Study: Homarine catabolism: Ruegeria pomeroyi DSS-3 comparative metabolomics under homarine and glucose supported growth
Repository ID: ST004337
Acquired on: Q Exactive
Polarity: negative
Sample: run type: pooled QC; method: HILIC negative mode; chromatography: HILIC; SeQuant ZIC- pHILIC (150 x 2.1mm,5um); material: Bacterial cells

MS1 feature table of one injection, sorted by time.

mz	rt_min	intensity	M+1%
61.987	12.09	1.4e6	-
95.979	12.10	6.3e5	-
109.039	12.12	5.4e5	-
121.043	12.16	3.4e6	5
117.018	12.16	7.8e5	-
95.979	12.16	6.2e5	-
109.039	12.16	8.0e5	7
91.029	12.16	4.6e5	4
61.987	12.17	2.1e6	-
146.045	12.17	1.9e6	-
107.035	12.17	1.1e6	-
81.045	12.17	5.1e5	-
96.968	12.17	4.6e5	-
135.894	12.18	4.6e5	-
134.893	12.19	4.2e6	-
136.891	12.19	1.3e6	-
171.015	12.26	4.4e5	-
145.013	12.30	2.1e6	7
101.023	12.30	7.0e5	-
95.979	12.33	5.3e5	-
81.044	12.41	5.2e5	-
91.029	12.41	4.5e5	-
109.039	12.62	7.0e5	-
132.056	12.62	5.9e5	-
91.029	12.67	4.3e5	-
132.056	12.68	4.9e5	-
353.149	12.69	1.7e6	-
165.018	12.70	4.9e5	-
132.056	12.72	4.4e5	-
134.893	12.73	3.8e6	-
136.891	12.73	1.2e6	-
146.045	12.73	1.2e6	-
135.894	12.73	4.2e5	-
133.013	12.82	3.4e6	-
132.056	12.87	4.2e5	-
109.039	13.06	5.6e5	-
134.893	13.08	1.1e6	-
107.035	13.09	5.6e5	-
109.039	13.32	5.1e5	-
109.039	13.40	4.3e5	-
107.035	13.49	6.4e5	-
109.039	13.49	4.8e5	-
109.039	13.57	4.6e5	-
107.035	13.89	6.1e5	-
140.976	13.98	4.4e6	-
61.987	13.99	2.6e6	-
95.983	13.99	2.4e6	-
97.958	14.03	1.0e6	-
106.040	14.04	4.2e6	6
107.035	14.04	1.4e6	-
109.039	14.04	9.3e5	-
83.024	14.04	8.1e5	-
132.056	14.04	7.2e5	-
91.029	14.04	6.0e5	-
145.051	14.04	5.6e5	-
118.941	14.05	6.3e5	-
179.882	14.06	6.7e5	-
107.035	14.08	8.2e5	-
62.996	14.09	3.7e6	-
259.839	14.09	2.0e6	-
216.909	14.09	1.1e6	-
61.995	14.09	4.7e6	-
196.923	14.09	4.1e6	-
98.963	14.09	2.7e6	-
97.963	14.09	5.2e5	-
292.895	14.10	6.2e5	-
176.916	14.10	5.2e5	-
194.927	14.11	4.7e7	-
97.958	14.11	2.5e6	-
195.926	14.11	7.4e5	-
81.045	14.11	4.7e5	-
96.959	14.11	3.1e8	0
106.040	14.11	2.8e6	-
196.930	14.11	8.7e5	-
75.007	14.11	4.7e5	-
145.051	14.11	4.3e5	-
79.956	14.12	1.2e6	-
276.842	14.13	5.5e5	-
61.987	14.17	3.5e6	-
196.885	14.17	1.5e6	-
96.908	14.18	6.4e5	-
106.040	14.18	2.0e6	-
107.035	14.18	9.1e5	-
97.009	14.19	5.9e5	-
88.987	14.19	7.4e5	-
61.017	14.19	6.4e5	-
83.024	14.21	6.0e5	-
88.987	14.22	6.9e5	-
174.937	14.30	6.5e5	-
191.019	14.36	9.5e5	-
194.905	14.37	1.9e6	-
117.927	14.38	5.4e5	-
116.927	14.41	4.4e6	-
106.040	14.45	2.0e6	6
107.035	14.45	6.7e5	5
109.039	14.45	5.3e5	-
132.056	14.45	4.1e5	7
134.893	14.45	1.7e6	-
136.891	14.45	5.1e5	-
194.927	14.46	7.5e5	-
134.893	14.53	1.1e6	-
107.035	14.65	4.1e5	-
107.035	15.29	5.4e5	-
109.039	15.29	4.8e5	-
96.959	15.37	6.4e6	-
134.893	15.37	1.6e6	-
136.891	15.37	5.4e5	-
212.074	15.45	3.6e7	11
117.927	15.51	4.2e5	-
109.039	15.55	4.1e5	-
83.024	15.76	4.9e5	-
172.957	15.81	5.4e5	-
96.959	16.32	2.3e6	-
83.024	16.73	4.8e5	-
109.039	16.80	4.2e5	-
107.035	16.93	6.2e5	-
109.039	17.25	5.9e5	-
107.035	17.74	6.0e5	-
109.039	17.74	5.8e5	-
109.039	18.20	4.8e5	-
109.039	18.37	5.6e5	-
109.039	18.59	5.1e5	-
109.039	18.96	5.9e5	-
109.039	19.00	4.4e5	-
91.029	19.88	4.2e5	-
96.959	20.69	6.3e5	-
96.959	21.03	4.6e5	-
122.035	22.96	4.4e5	-
90.970	23.18	7.5e5	-
98.023	23.22	4.6e5	-
107.024	23.27	4.4e5	-
90.970	23.27	7.4e5	-
65.013	23.30	5.4e5	4
107.024	23.30	4.8e5	-
90.970	23.36	7.6e5	-
107.024	23.40	5.3e5	-
107.024	23.42	4.9e5	-
90.970	23.46	7.6e5	-
66.008	23.47	4.7e5	-
108.019	23.48	4.1e5	-
97.039	23.49	4.4e5	-
110.035	23.56	4.1e5	-
66.008	23.56	5.7e5	-
96.008	23.56	4.3e5	-
97.039	23.56	4.3e5	-
107.024	23.59	7.3e5	-
81.044	23.59	5.0e5	-
94.992	23.62	6.2e5	-
107.024	23.63	8.2e5	-
97.039	23.63	4.7e5	-
121.039	23.63	4.9e5	-
93.008	23.63	4.4e5	6
105.045	23.63	4.2e5	-
65.997	23.66	6.3e5	-
107.024	23.66	7.8e5	-
80.964	23.66	4.1e5	-
75.007	23.66	4.1e5	-
97.039	23.68	4.8e5	-
107.024	23.68	8.6e5	-
119.024	23.68	4.4e5	-
111.019	23.71	6.0e5	-
107.024	23.72	8.5e5	-
134.035	23.74	8.0e5	-
108.019	23.74	6.6e5	-
97.039	23.74	6.6e5	-
110.035	23.74	5.5e5	-
75.007	23.74	5.3e5	-
76.987	23.74	5.0e5	-
93.008	23.74	5.0e5	-
105.045	23.74	4.6e5	-
73.016	23.74	4.6e5	-
107.024	23.78	8.9e5	-
76.987	23.79	4.9e5	-
110.035	23.82	4.8e5	-
90.970	23.82	7.7e5	-
106.040	23.83	3.8e6	-
107.035	23.83	1.2e6	-
107.024	23.83	1.2e6	-
132.056	23.83	7.8e5	-
97.039	23.83	7.1e5	-
73.016	23.83	6.6e5	-
113.034	23.83	6.6e5	-
81.044	23.83	6.2e5	-
76.987	23.83	5.7e5	-
145.051	23.83	5.6e5	-
93.008	23.83	5.5e5	5
119.024	23.83	4.6e5	-
72.992	23.83	4.2e5	-
80.964	23.84	5.0e5	-
123.019	23.84	4.1e5	-
119.024	23.85	4.6e5	-
107.024	23.86	1.1e6	-
94.992	23.87	5.1e5	-
97.039	23.89	6.7e5	-
121.039	23.89	6.7e5	-
105.045	23.89	5.3e5	-
124.050	23.89	4.8e5	-
113.034	23.89	6.4e5	-
75.007	23.89	6.1e5	-
72.992	23.89	4.3e5	-
